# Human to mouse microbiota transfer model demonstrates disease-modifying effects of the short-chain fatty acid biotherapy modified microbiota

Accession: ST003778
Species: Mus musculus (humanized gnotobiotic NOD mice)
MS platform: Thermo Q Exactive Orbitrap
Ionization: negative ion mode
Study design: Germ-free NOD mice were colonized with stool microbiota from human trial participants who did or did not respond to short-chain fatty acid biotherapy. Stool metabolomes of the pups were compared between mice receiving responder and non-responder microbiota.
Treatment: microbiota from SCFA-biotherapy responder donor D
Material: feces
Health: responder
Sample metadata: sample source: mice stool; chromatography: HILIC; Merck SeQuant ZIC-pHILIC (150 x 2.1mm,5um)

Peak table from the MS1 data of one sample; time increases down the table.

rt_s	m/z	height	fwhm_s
813	273.1457	4.1e5	22
813	355.1503	3.0e5	38
814	306.1065	2.3e6	14
814	187.0611	1.0e6	62
814	346.0987	4.9e5	16
814	191.0671	4.8e5	23
814	89.0241	4.4e5	26
814	430.1569	3.5e5	36
815	302.1356	1.5e6	26
815	297.1067	6.7e5	24
815	274.0564	4.5e5	22
815	334.0007	4.4e5	22
815	941.2967	4.4e5	16
815	331.0804	3.9e5	32
815	395.2293	3.0e5	16
816	363.1659	1.2e6	15
817	340.1509	2.4e6	19
817	195.0079	7.1e5	15
817	226.0719	7.0e5	44
817	179.5669	5.9e5	16
817	212.0564	1.2e6	34
817	362.1326	3.5e5	16
818	206.0388	3.2e5	20
818	507.2453	3.2e5	17
818	173.0089	2.9e5	23
819	215.0326	3.8e5	21
820	294.0083	1.4e6	22
820	377.0928	7.9e5	14
820	245.0926	5.7e5	15
820	272.0265	4.5e5	17
820	389.0552	4.4e5	23
820	399.0764	3.7e5	11
820	382.1224	3.1e5	12
821	301.1042	1.5e6	23
821	102.0559	1.3e6	20
821	358.0554	6.2e5	23
821	253.1191	4.6e5	24
822	286.1047	1.8e6	38
822	250.0446	1.5e6	18
822	236.0149	6.6e5	16
822	123.0693	4.5e5	18
822	219.0872	4.2e5	39
822	341.1538	4.1e5	16
822	449.1772	3.6e5	23
822	470.1486	3.6e5	26
822	212.0671	3.5e5	19
822	375.1597	3.3e5	28
822	314.1182	3.2e5	15
822	451.1075	3.0e5	13
823	355.1133	2.0e6	15
823	272.0889	1.3e6	32
823	456.1730	7.1e5	23
823	258.0231	5.5e5	15
823	363.0913	5.2e5	14
823	209.0453	4.8e5	33
823	1073.3353	3.5e5	21
823	308.0850	3.1e5	17
824	196.0234	1.8e6	23
824	333.1312	1.1e6	12
824	152.9861	3.9e5	15
825	346.0557	1.4e6	15
825	186.5747	7.3e5	32
825	154.0181	6.4e5	19
825	222.0195	4.2e5	20
825	167.0588	3.6e5	16
825	337.0715	3.1e5	12
826	266.0279	9.7e5	19
826	182.0569	8.0e5	24
826	238.0832	7.0e5	29
826	107.0488	6.1e5	16
826	174.0248	3.0e5	5
827	374.1566	1.7e6	29
827	160.0614	8.7e5	28
827	258.0611	6.4e5	32
827	264.0624	5.3e5	27
827	303.1199	1.2e6	40
829	359.1444	4.8e5	15
829	186.0519	4.4e5	21
829	147.0298	3.5e5	19
830	239.1147	2.3e6	15
830	203.1035	8.0e5	16
830	343.0604	7.3e5	20
830	509.1983	6.3e5	15
830	197.0123	6.0e5	20
830	327.0875	5.8e5	19
830	195.0411	3.8e5	17
830	602.1860	3.2e5	8
831	373.1358	6.2e5	13
831	254.0947	4.9e5	17
831	312.1203	4.4e5	23
832	206.0667	4.6e5	23
832	218.0775	3.0e5	31
833	296.0765	1.1e6	22
833	227.0559	4.5e5	32
834	94.9805	2.2e6	21
834	155.0653	9.1e5	16
834	237.0614	7.8e5	72
834	216.0362	3.9e5	15
834	516.1004	3.6e5	14
835	250.0932	2.8e6	27
835	292.0908	7.9e5	16
836	272.1729	3.0e5	19
837	274.0810	1.1e6	14
837	176.0443	8.9e5	21
837	284.0386	7.5e5	24
837	350.1583	3.6e5	17
838	360.1412	1.9e6	46
838	224.0675	1.6e6	16
838	335.0919	6.9e5	30
838	298.1769	3.1e5	20
839	467.1392	3.3e5	37
840	371.1573	3.3e5	48
840	735.3025	2.9e5	18
841	219.0704	4.6e5	21
843	126.5298	3.3e5	26
844	223.0248	4.0e5	19
845	176.0562	1.5e6	28
845	181.0716	1.0e6	19
845	333.0281	5.0e5	18
845	199.0611	3.5e5	56
846	394.1247	6.0e5	44
846	391.1355	4.9e5	25
846	222.0985	4.9e5	20
846	244.1665	3.6e5	16
846	210.0773	3.6e5	26
847	247.0455	3.2e5	16
847	472.1583	1.3e6	16
847	146.0611	7.1e5	19
848	275.0886	2.1e6	41
848	202.0356	1.8e6	33
848	341.1340	3.7e5	22
849	190.0509	8.4e5	22
849	295.1294	4.1e5	15
850	217.1191	8.1e5	15
851	231.0984	2.2e6	20
851	335.1459	1.2e6	17
851	209.0665	1.0e6	34
851	202.0832	5.1e5	16
851	158.0457	3.9e5	32
852	261.1091	6.3e5	38
852	294.1022	5.6e5	26
853	311.1224	7.1e5	17
853	387.1523	5.5e5	29
854	288.1209	8.9e5	17
854	203.0561	5.7e5	36
854	220.0615	4.2e5	19
854	314.0871	3.5e5	20
855	207.9919	1.6e6	18
855	509.0933	1.0e6	21
855	281.1256	9.3e5	17
855	269.1140	7.4e5	20
855	336.1413	4.0e5	15
855	800.2502	3.5e5	21
856	329.0302	9.4e5	16
856	316.1151	7.7e5	66
856	164.0115	5.6e5	16
856	295.0913	5.1e5	19
857	321.0946	6.6e5	25
857	401.1201	3.3e5	37
857	247.0410	3.1e5	8
858	245.0430	9.0e5	17
858	294.0831	6.4e5	34
858	157.0141	5.0e5	31
858	399.1518	3.1e5	26
859	487.3051	1.5e6	118
859	286.0914	5.4e5	33
859	344.0054	5.1e5	15
860	96.9696	1.9e6	20
860	289.0696	3.9e5	16
861	94.9805	2.3e6	30
861	248.0772	1.2e6	57
861	328.0899	9.3e5	15
861	246.0614	9.3e5	65
861	98.9667	7.8e5	18
861	131.0459	7.3e5	23
861	370.1362	4.0e5	15
861	866.2690	4.0e5	26
861	225.0494	2.9e5	31
862	230.0667	2.0e6	47
862	320.0442	9.8e5	26
862	932.2903	4.9e5	17
862	415.1717	4.2e5	51
862	188.0387	3.9e5	18
862	485.1501	3.1e5	27
862	385.1359	3.1e5	20
863	170.0458	7.0e5	31
863	489.3024	5.3e5	117
863	233.0776	3.1e5	18
864	144.0665	1.5e6	30
864	329.1037	7.5e5	20
864	174.0518	3.2e5	20
864	188.0853	3.1e5	7
865	174.0770	4.5e5	48
865	274.1280	3.4e5	19
866	291.0838	4.8e5	17
866	201.1243	4.8e5	20
866	470.1430	4.6e5	19
866	250.0389	4.5e5	24
866	365.1072	4.0e5	18
866	390.0759	3.2e5	18
866	277.1403	3.0e5	18
867	341.1088	2.2e6	43
867	231.0619	1.2e6	16
867	182.0569	6.2e5	15
867	314.1010	5.9e5	21
867	417.1620	5.8e5	36
867	254.0783	4.0e5	19
867	406.1480	3.7e5	15
867	428.1665	3.6e5	21
868	173.0454	8.9e5	47
868	210.0393	5.3e5	53
868	327.1163	4.4e5	20
868	315.0543	3.9e5	22
868	167.0348	3.8e5	39
868	314.0548	3.3e5	24
868	253.0932	3.2e5	19
868	288.0712	2.9e5	22
868	94.9804	2.6e6	5
868	216.0510	1.4e6	36
868	258.0712	7.3e5	15
868	171.0297	3.0e5	42
869	255.0508	1.5e6	27
869	460.1683	5.5e5	17
869	298.1151	4.3e5	10
869	247.1297	3.1e5	15
870	389.0730	1.6e6	18
870	444.1368	1.1e6	16
870	430.1574	1.1e6	18
870	311.0990	4.7e5	45
870	123.0613	4.5e5	18
870	347.1453	4.1e5	16
870	381.0821	3.2e5	23
870	307.1145	3.0e5	17
870	545.1702	2.9e5	44
871	249.0969	1.4e6	19
871	256.0938	5.6e5	23
871	162.0488	3.5e5	25
871	373.2084	3.4e5	20
872	266.0879	1.8e6	22
872	261.0724	1.1e6	20
872	121.0294	9.5e5	21
872	187.0247	6.5e5	20
872	153.0168	4.0e5	20
872	334.1255	3.2e5	15
873	205.0715	1.6e6	36
873	419.1310	1.5e6	31
873	215.1146	9.0e5	15
873	196.0284	7.2e5	23
873	374.1660	5.6e5	12
873	471.1607	5.5e5	17
873	405.1505	5.0e5	26
873	343.1252	4.8e5	30
873	558.6949	3.2e5	30
873	414.1606	3.0e5	44
873	268.0491	3.0e5	28
874	176.0442	4.4e5	21
874	206.0667	3.6e5	16
875	291.1561	5.7e5	13
875	331.1262	4.4e5	27
875	367.1047	4.0e5	19
875	267.1097	3.7e5	14
876	239.0771	1.1e6	26
876	300.1200	8.4e5	43
876	141.0166	7.3e5	25
876	226.0830	3.6e5	16
876	429.1506	3.0e5	24
877	164.0715	1.7e6	22
877	244.0822	7.8e5	20
877	275.0759	4.1e5	23
877	998.3091	3.1e5	23
878	270.0613	1.6e6	18
878	285.0284	1.0e6	16
878	446.1775	6.1e5	27
878	225.0612	5.1e5	26
878	227.0229	4.9e5	24
878	448.1552	3.6e5	24
878	94.9804	2.6e6	13
878	314.1355	1.7e6	15
878	146.0229	6.4e5	3
878	286.1058	6.3e5	16
878	309.1084	4.0e5	19
878	188.9862	4.0e5	43
878	392.1155	4.0e5	22
879	416.1684	3.2e5	42
880	260.0769	9.6e5	36
880	259.0125	4.6e5	23
880	1003.1927	3.1e5	18
881	200.0562	2.1e6	41
881	157.0364	8.3e5	17
881	271.1288	6.3e5	15
881	202.0830	5.0e5	18
881	215.0229	4.2e5	28
881	344.1458	3.4e5	14
881	178.0178	3.3e5	15
881	208.0778	3.1e5	15
882	311.0555	8.6e5	58
882	146.0266	6.4e5	11
882	223.1088	5.2e5	11
882	291.1196	3.5e5	16
882	394.1721	3.1e5	23
882	307.0668	2.9e5	16
883	191.0195	2.0e6	19
883	173.0565	1.1e6	16
883	299.0406	5.8e5	17
883	447.1727	4.6e5	47
883	461.1873	3.6e5	24
884	278.0879	8.6e5	28
884	277.0559	3.8e5	22
884	354.1039	3.2e5	22
884	298.1042	3.1e5	36
885	315.1305	1.6e6	17
885	273.0611	1.3e6	38
885	222.9914	8.1e5	18
885	391.1354	7.6e5	23
885	316.0689	5.7e5	25
885	132.0665	3.7e5	16
885	156.0665	3.4e5	67
885	371.1200	3.4e5	37
886	501.0953	4.8e5	15
886	414.1260	4.5e5	10
886	161.0564	3.5e5	18
886	297.0823	3.4e5	44
886	293.0330	3.2e5	37
886	487.1670	3.0e5	19
887	191.0559	3.0e6	22
887	243.0617	6.1e5	48
887	197.0455	6.1e5	26
887	339.0929	5.5e5	24
887	312.1197	3.9e5	17
887	397.1463	3.7e5	20
887	366.1055	3.6e5	15
887	317.0868	3.4e5	19
887	196.0540	3.4e5	27
887	476.1510	3.2e5	12
888	279.0178	5.8e5	18
888	488.1985	3.0e5	46
889	241.0354	2.5e6	20
889	271.0573	8.1e5	11
889	349.1609	6.8e5	30
889	153.0554	6.5e5	20
889	313.0974	6.2e5	14
889	260.0887	4.8e5	17
889	92.0473	4.4e5	15
889	234.0616	2.3e6	25
889	146.0256	1.9e6	10
889	326.1095	1.7e6	37
889	146.0688	1.1e6	10
889	259.0820	6.7e5	18
889	208.0201	6.1e5	23
889	245.0777	6.1e5	16
889	257.1253	4.8e5	15
889	155.0349	3.2e5	57
890	94.9804	2.5e6	7
890	304.1028	1.9e6	25
890	265.0828	1.9e6	18
890	300.0842	1.4e6	20
890	243.0177	9.5e5	88
890	361.1382	3.8e5	11
890	204.0876	3.8e5	19
890	185.0567	3.7e5	19
890	192.0594	3.4e5	14
891	232.0459	2.8e6	16
891	300.0489	1.3e6	13
891	290.0701	1.2e6	15
891	222.0439	1.1e6	42
891	335.1456	8.8e5	16
891	244.0456	6.0e5	17
891	184.0615	4.8e5	36
891	526.1007	4.7e5	17
891	330.0959	4.4e5	16
891	137.0243	4.3e5	24
891	337.0621	4.0e5	13
891	379.1351	3.1e5	14
891	201.0073	2.9e5	14
892	152.0595	2.4e6	18
892	147.0431	1.1e6	15
892	276.0723	9.7e5	26
892	319.0666	7.6e5	16
892	228.0512	6.4e5	31
892	331.0459	4.4e5	10
892	306.1191	4.2e5	26
892	418.1572	3.2e5	24
892	308.0436	3.1e5	26
893	215.0558	3.0e6	20
893	94.9804	2.6e6	5
893	202.0031	1.3e6	21
893	348.0911	1.1e6	29
893	181.0139	1.0e6	23
893	301.0528	9.8e5	19
893	528.0980	4.1e5	15
893	251.0557	3.9e5	15
893	270.0732	3.2e5	22
893	171.0409	3.0e5	15
893	151.0207	3.0e5	15
893	571.1963	2.9e5	12
894	303.0716	2.9e6	20
894	150.0227	1.7e6	15
894	241.0022	9.2e5	13
894	297.1452	5.8e5	15
894	307.0523	4.9e5	11
